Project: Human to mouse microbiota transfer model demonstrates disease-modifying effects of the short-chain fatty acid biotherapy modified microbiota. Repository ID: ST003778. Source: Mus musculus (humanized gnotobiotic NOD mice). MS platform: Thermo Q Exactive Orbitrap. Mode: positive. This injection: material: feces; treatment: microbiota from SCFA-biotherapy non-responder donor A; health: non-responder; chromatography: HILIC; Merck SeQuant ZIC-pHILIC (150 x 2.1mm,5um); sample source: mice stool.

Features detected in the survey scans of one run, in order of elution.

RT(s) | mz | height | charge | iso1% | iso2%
1122 | 106.0864 | 1.6e6 | - | - | -
1122 | 260.1558 | 1.1e6 | - | - | -
1122 | 154.0866 | 1.0e6 | - | - | -
1122 | 199.1196 | 9.8e5 | - | - | -
1125 | 159.1496 | 3.6e6 | 1 | 11 | -
1125 | 276.1961 | 1.5e6 | - | - | -
1125 | 118.0865 | 1.5e6 | - | - | -
1126 | 376.2165 | 1.6e6 | - | - | -
1127 | 160.1449 | 1.2e6 | - | - | -
1132 | 356.2267 | 1.4e6 | - | - | -
1135 | 266.1868 | 3.8e6 | - | - | -
1135 | 126.0916 | 1.0e6 | - | - | -
1135 | 309.1450 | 2.3e6 | - | - | -
1135 | 143.1182 | 2.0e6 | - | - | -
1135 | 279.1708 | 1.4e6 | - | - | -
1135 | 292.2024 | 1.1e6 | - | - | -
1137 | 241.1552 | 4.0e6 | 1 | 13 | -
1137 | 116.0708 | 2.7e6 | - | - | -
1137 | 386.1657 | 1.0e6 | - | - | -
1138 | 279.1343 | 9.9e5 | - | - | -
1142 | 144.9825 | 1.1e6 | - | - | -
1146 | 281.1864 | 2.9e6 | 1 | 16 | -
1147 | 137.1076 | 1.3e6 | - | - | -
1148 | 383.1238 | 1.0e6 | 1 | 22 | -
1150 | 311.1970 | 2.1e6 | - | - | -
1151 | 193.1342 | 1.9e6 | - | - | -
1156 | 345.2023 | 2.8e6 | 1 | 16 | -
1156 | 206.1525 | 1.9e6 | - | - | -
1156 | 334.1769 | 1.7e6 | - | - | -
1156 | 388.2077 | 1.7e6 | - | - | -
1156 | 306.1550 | 1.5e6 | - | - | -
1156 | 434.2288 | 1.5e6 | - | - | -
1156 | 223.1447 | 1.4e6 | - | - | -
1156 | 377.1734 | 1.3e6 | - | - | -
1157 | 234.0776 | 2.9e6 | - | - | -
1157 | 234.1341 | 2.2e6 | - | - | -
1157 | 270.1817 | 1.9e6 | - | - | -
1157 | 182.1029 | 1.8e6 | - | - | -
1157 | 296.1345 | 1.3e6 | - | - | -
1157 | 157.1340 | 1.1e6 | - | - | -
